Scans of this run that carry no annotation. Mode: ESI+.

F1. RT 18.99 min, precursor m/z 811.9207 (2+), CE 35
```
308.284 ... 23
439.238 ... 15
457.193 ... 15
666.177 ... 57
667.009 ... 130
671.952 ... 19
679.801 ... 66
680.665 ... 519
681.461 ... 116
682.600 ... 22
722.763 ... 41
723.558 ... 138
727.794 ... 28
728.628 ... 55
736.658 ... 316
737.461 ... 999
789.002 ... 197
789.990 ... 17
794.116 ... 115
794.953 ... 20
802.316 ... 37
803.035 ... 22
994.430 ... 19
995.470 ... 33
996.407 ... 22
1065.453 ... 27
1066.478 ... 54
1067.447 ... 62
1164.507 ... 63
1165.510 ... 117
1166.481 ... 145
1167.603 ... 30
1221.584 ... 18
1222.501 ... 38
1223.566 ... 77
1224.555 ... 18
```

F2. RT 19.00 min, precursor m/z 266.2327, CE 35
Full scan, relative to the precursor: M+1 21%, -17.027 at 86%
```
136.159 ... 15
138.097 ... 18
165.974 ... 121
166.967 ... 64
174.045 ... 65
195.023 ... 20
201.988 ... 411
203.049 ... 15
221.115 ... 30
223.150 ... 15
225.023 ... 26
230.034 ... 11
235.114 ... 13
237.979 ... 999
239.101 ... 52
248.211 ... 43
249.250 ... 60
250.240 ... 27
250.996 ... 25
257.741 ... 28
```

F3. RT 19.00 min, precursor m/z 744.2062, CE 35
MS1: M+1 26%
```
230.135 ... 67
303.075 ... 999
304.131 ... 948
313.183 ... 75
346.096 ... 23
369.220 ... 25
379.102 ... 100
399.155 ... 47
424.112 ... 25
431.115 ... 19
435.107 ... 221
436.184 ... 180
448.025 ... 36
460.181 ... 69
465.107 ... 106
466.120 ... 257
474.206 ... 23
478.058 ... 69
485.214 ... 80
488.999 ... 19
489.967 ... 140
558.092 ... 27
561.532 ... 116
579.999 ... 23
581.810 ... 74
593.894 ... 36
596.908 ... 164
598.153 ... 172
609.591 ... 51
611.959 ... 630
629.507 ... 98
672.009 ... 89
688.098 ... 23
694.378 ... 203
726.153 ... 28
727.449 ... 105
```

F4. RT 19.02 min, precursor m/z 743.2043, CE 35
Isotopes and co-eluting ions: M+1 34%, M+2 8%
```
229.145 ... 12
303.092 ... 999
345.061 ... 35
369.129 ... 10
431.176 ... 10
435.055 ... 100
447.076 ... 23
448.954 ... 51
464.970 ... 132
477.272 ... 10
489.151 ... 15
557.144 ... 17
579.161 ... 31
580.848 ... 19
593.099 ... 13
596.409 ... 11
597.059 ... 134
610.915 ... 193
693.706 ... 14
```

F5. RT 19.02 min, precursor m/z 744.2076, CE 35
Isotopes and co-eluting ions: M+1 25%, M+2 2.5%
```
229.045 ... 40
279.975 ... 27
303.133 ... 999
304.206 ... 863
315.103 ... 28
399.148 ... 30
435.083 ... 47
436.019 ... 122
464.419 ... 52
465.694 ... 197
466.452 ... 63
473.095 ... 41
478.057 ... 24
490.270 ... 29
507.222 ... 77
508.156 ... 36
544.177 ... 24
562.039 ... 46
564.076 ... 57
575.649 ... 26
579.601 ... 31
582.288 ... 50
594.260 ... 149
596.880 ... 105
597.967 ... 91
611.822 ... 410
627.960 ... 24
632.642 ... 52
636.050 ... 31
637.367 ... 25
639.983 ... 82
646.497 ... 57
677.941 ... 76
678.565 ... 45
679.406 ... 48
725.754 ... 75
```

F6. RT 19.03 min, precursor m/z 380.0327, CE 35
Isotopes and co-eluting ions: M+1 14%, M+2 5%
```
311.936 ... 999
```

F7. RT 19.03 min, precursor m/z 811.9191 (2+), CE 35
```
308.096 ... 20
666.154 ... 56
666.947 ... 126
672.080 ... 15
680.597 ... 566
681.372 ... 71
682.262 ... 14
723.220 ... 152
724.126 ... 22
728.303 ... 43
728.947 ... 15
736.681 ... 284
737.460 ... 999
738.456 ... 30
781.439 ... 13
788.906 ... 206
789.844 ... 23
793.406 ... 22
794.089 ... 76
795.042 ... 27
802.690 ... 52
994.461 ... 16
995.513 ... 27
996.467 ... 30
1065.483 ... 29
1066.467 ... 57
1067.547 ... 68
1164.483 ... 58
1165.471 ... 101
1166.474 ... 121
1167.553 ... 28
1221.530 ... 24
1222.583 ... 31
1223.551 ... 69
1224.526 ... 14
1360.643 ... 13
```

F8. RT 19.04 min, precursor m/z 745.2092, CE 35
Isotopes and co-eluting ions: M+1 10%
```
259.206 ... 84
303.121 ... 999
304.073 ... 991
305.105 ... 833
347.082 ... 43
412.214 ... 60
436.077 ... 95
437.461 ... 102
449.902 ... 170
450.819 ... 46
461.225 ... 102
465.912 ... 227
467.381 ... 303
479.454 ... 92
481.255 ... 63
490.311 ... 116
499.416 ... 160
509.196 ... 161
514.032 ... 45
519.328 ... 48
559.685 ... 43
580.086 ... 108
595.202 ... 87
599.047 ... 131
611.146 ... 59
612.464 ... 362
613.107 ... 42
680.284 ... 33
722.715 ... 231
727.683 ... 139
```

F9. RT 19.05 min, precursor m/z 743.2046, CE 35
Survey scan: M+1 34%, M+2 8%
```
303.072 ... 999
345.123 ... 31
369.052 ... 18
387.147 ... 10
435.053 ... 88
447.144 ... 17
448.654 ... 36
449.327 ... 38
464.991 ... 187
477.105 ... 30
489.174 ... 23
491.198 ... 16
579.025 ... 29
580.978 ... 21
593.102 ... 13
597.015 ... 122
610.876 ... 185
```

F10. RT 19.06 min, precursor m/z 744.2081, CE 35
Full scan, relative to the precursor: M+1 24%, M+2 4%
```
278.888 ... 36
303.103 ... 999
304.182 ... 304
345.033 ... 110
347.977 ... 29
369.295 ... 58
370.335 ... 44
387.065 ... 31
395.168 ... 36
413.306 ... 49
435.268 ... 193
436.180 ... 76
449.112 ... 83
449.924 ... 37
464.651 ... 96
465.356 ... 247
466.226 ... 98
477.087 ... 119
489.139 ... 57
545.102 ... 46
558.000 ... 38
575.374 ... 30
579.358 ... 106
580.816 ... 83
596.909 ... 362
598.106 ... 195
606.268 ... 56
611.032 ... 241
612.074 ... 105
622.996 ... 60
652.789 ... 32
656.994 ... 33
667.883 ... 31
694.107 ... 59
707.374 ... 54
724.981 ... 81
```

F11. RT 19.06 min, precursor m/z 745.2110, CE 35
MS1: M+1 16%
```
229.106 ... 69
286.199 ... 45
303.131 ... 999
304.017 ... 459
305.203 ... 535
370.023 ... 39
435.231 ... 91
436.047 ... 58
437.219 ... 124
448.277 ... 58
450.391 ... 77
451.048 ... 36
465.061 ... 176
466.060 ... 189
466.942 ... 261
477.247 ... 172
479.005 ... 42
491.095 ... 134
517.794 ... 37
570.808 ... 47
581.342 ... 261
582.960 ... 63
589.535 ... 36
594.551 ... 128
597.020 ... 94
598.084 ... 92
598.954 ... 294
612.375 ... 155
613.158 ... 253
616.805 ... 47
625.066 ... 101
637.488 ... 60
654.141 ... 97
655.050 ... 126
680.307 ... 85
727.193 ... 110
```

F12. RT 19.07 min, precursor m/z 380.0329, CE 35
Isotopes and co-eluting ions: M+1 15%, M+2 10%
```
311.925 ... 999
```

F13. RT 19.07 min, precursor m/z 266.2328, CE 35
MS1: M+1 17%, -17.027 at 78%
```
109.986 ... 12
160.039 ... 15
166.054 ... 97
167.066 ... 67
174.025 ... 86
174.997 ... 14
190.244 ... 15
201.988 ... 468
203.172 ... 57
221.057 ... 12
222.919 ... 19
225.127 ... 24
238.028 ... 999
239.060 ... 13
248.288 ... 82
249.178 ... 11
251.090 ... 43
257.819 ... 60
```

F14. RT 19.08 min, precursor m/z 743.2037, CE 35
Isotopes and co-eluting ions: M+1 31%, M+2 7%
```
229.195 ... 12
257.123 ... 14
303.092 ... 999
345.172 ... 38
369.047 ... 13
387.154 ... 10
435.073 ... 117
447.158 ... 20
448.930 ... 58
465.082 ... 195
477.150 ... 16
489.122 ... 29
579.122 ... 49
581.130 ... 27
593.172 ... 12
596.930 ... 137
610.888 ... 166
622.940 ... 15
653.217 ... 12
724.716 ... 13
725.363 ... 12
```

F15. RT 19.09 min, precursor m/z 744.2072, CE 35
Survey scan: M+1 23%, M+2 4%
```
280.051 ... 32
303.079 ... 999
304.131 ... 724
316.211 ... 33
345.285 ... 59
346.287 ... 44
353.020 ... 25
393.198 ... 58
423.308 ... 25
435.103 ... 78
436.255 ... 101
447.793 ... 33
449.293 ... 70
450.221 ... 63
465.018 ... 76
466.150 ... 182
477.491 ... 82
489.356 ... 174
502.274 ... 46
557.876 ... 55
565.139 ... 42
579.451 ... 54
581.546 ... 58
582.202 ... 62
596.945 ... 129
598.063 ... 278
611.284 ... 138
612.125 ... 360
636.308 ... 43
653.914 ... 87
664.551 ... 61
682.256 ... 37
695.500 ... 34
699.700 ... 32
704.488 ... 71
726.209 ... 83
```

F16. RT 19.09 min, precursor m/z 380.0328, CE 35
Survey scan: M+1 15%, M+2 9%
```
311.901 ... 999
```

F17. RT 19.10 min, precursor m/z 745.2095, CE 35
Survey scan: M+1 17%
```
258.084 ... 21
303.163 ... 999
304.100 ... 349
305.218 ... 459
345.373 ... 71
346.034 ... 54
346.943 ... 155
369.350 ... 130
371.338 ... 76
396.130 ... 41
407.241 ... 105
436.119 ... 33
437.128 ... 248
448.313 ... 121
449.497 ... 21
451.043 ... 90
461.202 ... 32
465.000 ... 252
466.153 ... 413
478.862 ... 27
487.075 ... 28
493.169 ... 31
526.965 ... 46
533.176 ... 27
583.197 ... 126
597.324 ... 133
598.257 ... 120
599.151 ... 300
606.009 ... 69
611.821 ... 74
612.720 ... 286
618.305 ... 66
635.868 ... 52
679.948 ... 228
709.372 ... 93
727.252 ... 318
```

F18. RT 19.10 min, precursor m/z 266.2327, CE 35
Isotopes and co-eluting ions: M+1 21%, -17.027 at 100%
```
166.116 ... 60
167.058 ... 50
174.100 ... 65
195.123 ... 120
202.038 ... 461
203.228 ... 24
213.216 ... 13
220.220 ... 18
221.234 ... 41
222.849 ... 23
225.170 ... 45
230.132 ... 35
235.190 ... 17
238.078 ... 999
239.039 ... 57
248.283 ... 108
249.080 ... 29
251.084 ... 24
```

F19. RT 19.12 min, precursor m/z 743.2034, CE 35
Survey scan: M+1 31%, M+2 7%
```
279.145 ... 10
303.188 ... 999
345.059 ... 28
369.100 ... 16
399.080 ... 11
435.146 ... 83
446.953 ... 13
448.984 ... 59
464.404 ... 25
465.110 ... 114
477.049 ... 12
489.151 ... 13
579.123 ... 22
581.074 ... 15
596.913 ... 109
610.848 ... 184
693.402 ... 13
725.067 ... 17
```

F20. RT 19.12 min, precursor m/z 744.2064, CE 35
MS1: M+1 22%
```
257.206 ... 43
303.204 ... 999
304.208 ... 854
308.951 ... 38
345.086 ... 50
346.363 ... 91
414.186 ... 31
416.992 ... 34
427.368 ... 46
435.248 ... 58
435.875 ... 32
449.837 ... 180
450.499 ... 77
465.187 ... 123
466.196 ... 342
471.149 ... 53
473.056 ... 92
477.852 ... 97
490.063 ... 84
562.319 ... 132
575.823 ... 55
580.178 ... 43
593.950 ... 127
596.769 ... 111
597.863 ... 305
598.478 ... 123
607.361 ... 62
612.073 ... 482
615.203 ... 86
629.393 ... 39
640.228 ... 56
653.775 ... 39
656.483 ... 62
659.095 ... 35
677.979 ... 131
694.884 ... 265
```

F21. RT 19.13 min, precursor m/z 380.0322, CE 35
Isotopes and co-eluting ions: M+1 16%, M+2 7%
```
311.945 ... 999
```

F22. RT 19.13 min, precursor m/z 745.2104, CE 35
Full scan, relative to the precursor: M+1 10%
```
270.758 ... 64
303.233 ... 999
304.173 ... 927
305.200 ... 476
307.106 ... 36
316.039 ... 91
364.737 ... 59
400.901 ... 114
434.119 ... 53
435.421 ... 48
448.734 ... 35
450.981 ... 33
464.938 ... 97
466.014 ... 62
466.919 ... 231
474.716 ... 34
478.002 ... 84
516.311 ... 74
517.284 ... 62
557.402 ... 51
562.262 ... 56
584.643 ... 80
598.861 ... 231
612.852 ... 455
625.435 ... 63
654.427 ... 83
665.855 ... 72
679.236 ... 166
680.482 ... 180
682.135 ... 25
684.826 ... 100
700.885 ... 65
701.554 ... 69
709.290 ... 330
722.985 ... 76
726.969 ... 233
```

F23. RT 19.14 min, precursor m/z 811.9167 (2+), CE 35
```
308.367 ... 15
439.205 ... 12
457.276 ... 11
458.286 ... 14
666.249 ... 67
666.969 ... 92
680.313 ... 261
681.024 ... 324
682.255 ... 15
722.745 ... 63
723.471 ... 109
728.489 ... 57
737.202 ... 999
738.001 ... 152
752.477 ... 12
780.432 ... 12
781.361 ... 13
788.840 ... 163
789.494 ... 52
793.826 ... 57
794.488 ... 97
802.602 ... 37
995.431 ... 23
996.419 ... 18
1065.558 ... 26
1066.525 ... 38
1067.403 ... 46
1068.420 ... 15
1164.500 ... 42
1165.540 ... 103
1166.490 ... 138
1167.565 ... 24
1221.524 ... 15
1222.516 ... 27
1223.496 ... 52
1224.651 ... 16
```

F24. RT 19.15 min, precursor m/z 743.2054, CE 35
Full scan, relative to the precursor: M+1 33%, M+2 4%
```
260.887 ... 15
303.182 ... 999
315.315 ... 15
387.132 ... 13
431.251 ... 18
434.995 ... 146
447.121 ... 13
448.952 ... 48
464.992 ... 107
491.168 ... 20
515.367 ... 17
578.930 ... 60
597.086 ... 119
607.350 ... 19
610.970 ... 176
646.440 ... 12
656.042 ... 17
668.403 ... 10
669.104 ... 12
693.926 ... 66
725.024 ... 15
```

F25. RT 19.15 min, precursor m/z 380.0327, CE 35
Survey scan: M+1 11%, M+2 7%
```
311.936 ... 999
```

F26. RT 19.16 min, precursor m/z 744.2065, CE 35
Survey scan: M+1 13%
```
289.226 ... 46
291.067 ... 85
303.209 ... 999
304.169 ... 910
346.022 ... 40
370.130 ... 69
379.148 ... 93
430.065 ... 85
435.122 ... 172
436.044 ... 195
448.230 ... 127
450.030 ... 59
461.462 ... 55
465.035 ... 263
466.033 ... 182
468.804 ... 57
473.127 ... 45
478.137 ... 35
510.292 ... 61
516.237 ... 114
569.869 ... 107
579.179 ... 43
580.280 ... 127
581.960 ... 63
585.303 ... 91
593.917 ... 127
597.405 ... 681
598.302 ... 191
611.982 ... 366
662.958 ... 166
673.362 ... 87
677.703 ... 219
684.134 ... 51
712.015 ... 55
726.500 ... 50
729.844 ... 172
```

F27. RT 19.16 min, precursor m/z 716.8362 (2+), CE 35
```
428.834 ... 121
484.074 ... 324
489.254 ... 174
490.603 ... 418
494.356 ... 187
511.996 ... 167
522.207 ... 92
544.347 ... 285
551.330 ... 99
587.519 ... 99
605.275 ... 999
612.112 ... 78
627.212 ... 187
663.202 ... 159
667.290 ... 145
698.048 ... 674
699.289 ... 146
1011.351 ... 166
1059.731 ... 149
```

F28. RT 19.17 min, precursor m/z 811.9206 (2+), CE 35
```
308.228 ... 24
538.298 ... 12
539.421 ... 16
665.948 ... 42
666.895 ... 142
672.380 ... 11
679.972 ... 97
680.721 ... 374
681.487 ... 95
722.813 ... 54
723.516 ... 93
727.815 ... 18
728.726 ... 56
736.686 ... 281
737.469 ... 999
752.596 ... 16
764.969 ... 11
788.824 ... 181
789.438 ... 71
793.768 ... 58
794.503 ... 83
802.625 ... 52
994.416 ... 18
995.369 ... 21
996.418 ... 24
1065.359 ... 20
1066.508 ... 56
1067.563 ... 53
1164.575 ... 37
1165.561 ... 103
1166.514 ... 141
1167.490 ... 32
1221.496 ... 20
1222.452 ... 39
1223.538 ... 62
1224.533 ... 15
```

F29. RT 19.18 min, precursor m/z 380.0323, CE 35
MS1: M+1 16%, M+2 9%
```
311.925 ... 999
```

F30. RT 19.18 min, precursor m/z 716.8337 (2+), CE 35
```
271.869 ... 175
315.469 ... 333
381.073 ... 177
395.085 ... 669
454.096 ... 124
484.544 ... 928
500.846 ... 111
507.056 ... 735
512.235 ... 383
534.513 ... 698
554.262 ... 488
570.574 ... 219
637.689 ... 214
644.058 ... 445
657.238 ... 613
662.952 ... 279
668.945 ... 789
673.068 ... 729
694.412 ... 999
811.021 ... 423
839.710 ... 526
896.439 ... 125
```

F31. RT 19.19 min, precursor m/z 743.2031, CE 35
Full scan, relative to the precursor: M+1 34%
```
235.206 ... 18
267.212 ... 26
303.168 ... 999
315.006 ... 19
343.075 ... 39
345.117 ... 46
399.201 ... 56
429.349 ... 30
435.228 ... 21
449.046 ... 44
464.855 ... 160
476.714 ... 36
477.319 ... 25
483.140 ... 17
485.046 ... 17
489.053 ... 44
508.188 ... 20
545.291 ... 31
554.987 ... 19
561.106 ... 20
581.246 ... 31
584.139 ... 18
593.197 ... 35
596.886 ... 102
605.526 ... 24
607.086 ... 37
608.309 ... 37
610.826 ... 237
611.455 ... 31
652.908 ... 29
656.105 ... 60
688.394 ... 31
693.078 ... 28
709.279 ... 21
716.859 ... 61
725.104 ... 70
```

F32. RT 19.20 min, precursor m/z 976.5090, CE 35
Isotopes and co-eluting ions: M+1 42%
```
435.254 ... 11
545.237 ... 24
574.460 ... 107
592.418 ... 183
634.341 ... 28
652.384 ... 59
754.451 ... 131
814.445 ... 27
916.384 ... 999
958.520 ... 23
```

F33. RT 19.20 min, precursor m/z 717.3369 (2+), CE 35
```
295.200 ... 73
343.050 ... 72
351.412 ... 67
372.128 ... 182
448.206 ... 357
535.333 ... 237
546.405 ... 365
555.212 ... 485
588.373 ... 78
668.480 ... 334
672.031 ... 171
687.256 ... 96
967.975 ... 497
972.442 ... 999
1001.389 ... 270
```

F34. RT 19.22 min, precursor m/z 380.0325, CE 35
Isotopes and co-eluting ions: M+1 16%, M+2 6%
```
311.933 ... 999
```

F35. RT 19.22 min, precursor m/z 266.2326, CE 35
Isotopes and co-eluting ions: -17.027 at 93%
```
118.969 ... 18
136.069 ... 10
138.068 ... 18
166.128 ... 88
167.147 ... 73
174.039 ... 132
175.186 ... 22
195.237 ... 62
201.995 ... 535
202.981 ... 47
220.116 ... 25
221.153 ... 12
224.948 ... 58
230.011 ... 37
237.960 ... 999
238.977 ... 44
248.236 ... 24
249.093 ... 76
250.730 ... 23
257.781 ... 13
```

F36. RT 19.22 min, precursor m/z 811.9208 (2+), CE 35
```
308.142 ... 14
538.453 ... 16
666.148 ... 61
666.829 ... 74
667.452 ... 44
679.894 ... 65
680.716 ... 374
681.443 ... 72
683.015 ... 14
722.742 ... 30
723.533 ... 90
724.529 ... 12
728.386 ... 43
729.097 ... 30
737.120 ... 999
737.935 ... 192
752.494 ... 12
788.783 ... 185
789.555 ... 79
794.181 ... 79
794.954 ... 26
802.727 ... 31
995.443 ... 20
996.475 ... 17
1065.446 ... 22
1066.512 ... 37
1067.524 ... 32
1138.562 ... 13
1164.408 ... 32
1165.469 ... 118
1166.448 ... 119
1167.629 ... 39
1221.583 ... 23
1222.534 ... 47
1223.626 ... 58
1224.594 ... 17
```

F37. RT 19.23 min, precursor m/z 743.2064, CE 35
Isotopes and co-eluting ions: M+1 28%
```
227.254 ... 38
251.193 ... 17
279.269 ... 32
303.163 ... 999
345.361 ... 67
383.372 ... 20
387.033 ... 52
447.030 ... 57
448.408 ... 33
449.085 ... 206
465.042 ... 144
508.718 ... 37
509.517 ... 45
528.337 ... 18
537.259 ... 75
545.208 ... 45
557.249 ... 50
571.185 ... 33
579.428 ... 23
580.767 ... 38
597.147 ... 71
609.124 ... 13
610.866 ... 130
616.663 ... 26
623.180 ... 33
626.484 ... 36
646.413 ... 79
656.011 ... 221
656.830 ... 76
657.743 ... 13
671.152 ... 12
679.023 ... 85
693.581 ... 95
697.058 ... 67
713.382 ... 44
725.186 ... 41
```

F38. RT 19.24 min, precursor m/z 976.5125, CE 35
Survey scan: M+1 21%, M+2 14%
```
435.343 ... 20
545.231 ... 45
574.481 ... 85
592.473 ... 152
634.409 ... 41
652.479 ... 56
736.496 ... 12
754.500 ... 154
898.340 ... 10
916.418 ... 999
917.047 ... 17
958.299 ... 21
```

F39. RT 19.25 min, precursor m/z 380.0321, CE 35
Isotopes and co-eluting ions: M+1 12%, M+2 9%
```
311.944 ... 999
```

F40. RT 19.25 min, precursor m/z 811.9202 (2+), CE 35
```
308.210 ... 31
538.389 ... 19
666.179 ... 75
666.952 ... 119
671.917 ... 20
680.222 ... 234
680.914 ... 485
681.867 ... 18
722.717 ... 55
723.498 ... 144
728.105 ... 43
729.017 ... 37
736.704 ... 379
737.326 ... 999
738.008 ... 280
752.426 ... 28
781.321 ... 19
788.995 ... 349
789.967 ... 22
794.166 ... 115
802.457 ... 43
803.081 ... 25
994.284 ... 24
995.438 ... 32
996.541 ... 33
1065.389 ... 36
1066.352 ... 56
1067.374 ... 72
1164.656 ... 68
1165.656 ... 125
1166.527 ... 182
1167.536 ... 35
1221.644 ... 32
1222.604 ... 61
1223.609 ... 60
1224.606 ... 20
```

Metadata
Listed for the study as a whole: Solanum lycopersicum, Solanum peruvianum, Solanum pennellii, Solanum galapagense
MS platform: LTQ-FT (Thermo Fisher Scientific)
Sample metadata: organism: Solanum lycopersicum; cultivar: Furikoma; tissue: fruit
Title: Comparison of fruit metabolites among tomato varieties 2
